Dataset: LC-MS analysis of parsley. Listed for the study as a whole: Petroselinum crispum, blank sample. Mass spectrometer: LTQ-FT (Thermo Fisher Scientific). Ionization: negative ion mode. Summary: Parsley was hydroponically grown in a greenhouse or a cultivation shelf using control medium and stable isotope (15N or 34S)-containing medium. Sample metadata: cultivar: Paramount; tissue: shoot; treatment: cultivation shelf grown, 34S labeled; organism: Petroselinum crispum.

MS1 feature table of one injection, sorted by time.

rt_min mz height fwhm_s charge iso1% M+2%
9.62 389.9376 2.6e4 46 - - -
9.66 503.9179 4.8e4 40 - - -
9.66 747.8567 2.5e4 32 - - -
9.66 158.9782 2.2e4 43 - - -
9.69 614.9000 5.2e4 38 - - -
9.69 588.9021 5.0e4 40 1 56 27
9.69 473.9254 2.9e4 42 - - -
9.69 504.9149 2.5e4 38 1 25 -
9.69 728.8804 2.2e4 32 - - -
9.69 859.8392 2.2e4 30 2 74 -
9.73 274.9565 9.5e4 43 - - -
9.73 587.9059 5.9e4 32 1 10 48
9.73 474.9224 3.3e4 43 1 34 26
9.77 502.9173 1.2e5 41 - - -
9.77 586.9052 8.0e4 38 - - -
9.77 472.9248 5.5e4 43 - - -
9.77 716.8629 2.8e4 36 - - -
9.77 730.8786 2.2e4 29 1 61 -
9.81 843.1053 4.2e4 40 - - -
9.81 616.8970 3.7e4 38 1 54 25
9.81 962.2544 3.2e4 42 - - -
9.81 615.9010 3.2e4 36 1 20 62
9.81 558.9104 2.6e4 38 1 57 54
9.81 959.6843 2.5e4 40 - - -
9.81 860.8382 2.2e4 36 2 77 -
9.84 517.8980 1.2e5 42 - - -
9.84 501.9205 1.1e5 41 - - -
9.84 630.8775 7.6e4 40 - - -
9.84 688.8676 3.7e4 30 2 50 -
9.84 750.2119 3.2e4 42 - - -
9.84 519.8957 2.8e4 44 - - -
9.84 1127.6564 2.5e4 40 - - -
9.84 803.8492 2.5e4 28 - - -
9.86 604.8800 5.6e4 40 1 54 23
9.86 631.8784 5.0e4 38 - - -
9.88 745.8593 4.2e4 36 - - -
9.88 519.2153 3.4e4 42 1 30 -
9.88 517.7191 3.3e4 42 - - -
9.88 614.7464 3.2e4 42 - - -
9.88 1120.6230 3.0e4 40 - - -
9.88 689.8688 2.6e4 32 - - -
9.88 574.8877 2.5e4 30 1 40 -
9.91 632.8745 4.5e4 38 - - -
9.91 612.6502 3.2e4 42 - - -
9.91 516.9742 2.7e4 42 - - -
9.91 560.3232 2.3e4 42 - - -
9.91 677.0304 2.3e4 40 - - -
9.94 618.8601 9.8e4 30 1 43 37
9.94 760.8359 5.4e4 28 1 72 61
9.94 744.8583 4.5e4 34 - - -
9.94 746.8563 4.1e4 34 - - -
9.94 776.8133 3.5e4 23 1 56 49
9.94 732.8409 3.2e4 25 1 53 45
9.94 717.8636 2.9e4 30 1 72 -
9.94 747.0922 2.5e4 42 - - -
9.94 488.9024 2.5e4 38 - - -
9.94 875.8168 2.4e4 21 2 60 -
9.96 288.9365 1.3e5 48 1 5 18
9.96 602.8828 1.0e5 42 1 57 -
9.96 418.8944 9.1e4 25 1 9 15
9.96 548.8526 4.9e4 19 - - -
9.96 662.8327 4.2e4 13 1 26 -
9.96 964.8383 3.6e4 42 - - -
9.96 562.9568 3.2e4 42 - - -
9.96 967.4361 3.1e4 42 - - -
9.96 562.0761 3.0e4 42 - - -
9.96 634.8380 2.7e4 15 - - -
9.96 1124.1282 2.5e4 40 - - -
9.96 561.1983 2.4e4 42 - - -
9.96 704.8455 2.3e4 19 1 68 -
9.99 646.8550 6.5e4 28 1 38 34
9.99 304.9140 3.0e4 21 - - -
9.99 748.6487 2.6e4 42 - - -
10.68 448.8310 4.9e4 16 - - -
10.68 364.8695 3.4e4 16 - - -
10.72 700.7146 9.8e4 14 1 24 56
10.72 784.6760 9.2e4 14 1 21 62
10.72 968.5740 9.0e4 11 1 19 83
10.72 868.6378 8.5e4 14 1 35 68
10.72 852.6642 8.2e4 11 1 22 59
10.72 768.7025 8.0e4 14 1 17 52
10.72 532.7924 7.7e4 16 1 8 36
10.72 684.7408 7.6e4 14 - - -
10.72 600.7801 7.3e4 14 - - -
10.72 516.8185 5.3e4 14 1 10 36
10.72 382.8416 5.2e4 14 - - -
10.72 686.7386 4.3e4 11 - - -
10.72 212.9205 4.2e4 16 - - -
10.72 618.7517 4.2e4 14 - - -
10.72 432.8573 3.7e4 14 - - -
10.72 1138.4961 3.2e4 9 - - -
10.72 348.8958 3.1e4 14 - - -
10.72 836.6901 2.9e4 11 - - -
10.72 1122.5217 2.5e4 9 - - -
10.72 835.6431 2.5e4 9 - - -
10.72 752.7288 2.4e4 14 - - -
10.72 720.6842 2.4e4 14 - - -
10.72 1106.5480 2.3e4 9 - - -
10.72 1120.5233 2.2e4 11 - - -
10.72 668.7663 2.2e4 11 - - -
